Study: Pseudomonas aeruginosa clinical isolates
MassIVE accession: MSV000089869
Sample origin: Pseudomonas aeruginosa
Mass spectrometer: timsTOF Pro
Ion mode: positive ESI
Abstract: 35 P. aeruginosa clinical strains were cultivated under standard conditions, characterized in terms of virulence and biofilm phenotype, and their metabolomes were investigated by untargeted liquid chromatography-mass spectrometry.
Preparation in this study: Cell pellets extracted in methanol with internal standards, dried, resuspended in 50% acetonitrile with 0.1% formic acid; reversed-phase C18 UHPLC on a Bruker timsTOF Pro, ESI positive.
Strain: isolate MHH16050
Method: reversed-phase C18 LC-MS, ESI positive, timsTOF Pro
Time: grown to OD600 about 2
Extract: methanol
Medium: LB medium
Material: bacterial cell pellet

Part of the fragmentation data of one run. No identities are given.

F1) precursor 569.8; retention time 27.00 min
{88.6, 3} {91.5, 47} {101.5, 3} {158.9, 37} {160.1, 3} {213.9, 3} {226.7, 100} {227.7, 6} {228.7, 3} {498.1, 3}

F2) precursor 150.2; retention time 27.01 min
{53.8, 6} {91.5, 12} {94.5, 6} {95.5, 6} {109.2, 12} {120.3, 7} {122.3, 10} {134.2, 18} {135.2, 48} {150.2, 100}

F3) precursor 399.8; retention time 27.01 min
{81.6, 28} {91.5, 8} {94.5, 8} {108.4, 8} {130.3, 11} {205.4, 9} {226.7, 9} {264.9, 8} {399.7, 14} {399.8, 100}

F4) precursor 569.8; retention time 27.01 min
{58.8, 2} {91.5, 38} {157.0, 2} {158.9, 22} {165.0, 2} {226.7, 100} {227.7, 5} {366.4, 2} {386.5, 3} {569.4, 8}

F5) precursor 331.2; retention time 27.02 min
{66.7, 7} {67.7, 7} {94.5, 6} {134.2, 13} {158.1, 9} {171.0, 8} {193.9, 15} {301.0, 9} {331.1, 7} {331.2, 100}

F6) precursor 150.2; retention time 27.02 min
{65.6, 6} {91.5, 11} {108.4, 6} {120.3, 10} {121.3, 7} {122.3, 6} {134.2, 24} {135.2, 27} {136.2, 17} {150.2, 100}

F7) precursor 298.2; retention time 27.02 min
{57.8, 7} {72.7, 9} {74.7, 20} {75.7, 5} {81.6, 9} {91.5, 6} {133.1, 5} {161.0, 6} {162.0, 11} {298.2, 100}

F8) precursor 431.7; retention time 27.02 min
{91.5, 100} {101.5, 7} {159.0, 81} {226.7, 42} {430.1, 9}

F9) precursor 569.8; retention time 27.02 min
{91.5, 48} {159.0, 23} {173.0, 2} {188.0, 2} {197.9, 3} {226.7, 100} {227.7, 4} {340.3, 2} {425.1, 2} {569.4, 17}

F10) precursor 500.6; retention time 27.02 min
{91.5, 100} {101.5, 3} {105.4, 4} {158.9, 50} {161.0, 4} {161.1, 3} {200.2, 3} {226.7, 91} {227.7, 6} {499.0, 3}

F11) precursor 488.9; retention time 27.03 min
{59.8, 4} {94.5, 5} {165.1, 7} {193.9, 23} {216.7, 4} {226.7, 9} {260.8, 5} {459.4, 4} {488.9, 100} {488.9, 5}

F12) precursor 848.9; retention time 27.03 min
{91.5, 100} {134.2, 13} {159.0, 26} {174.0, 16} {226.7, 64} {292.7, 12} {294.8, 13} {363.1, 68} {364.4, 9} {431.7, 25}
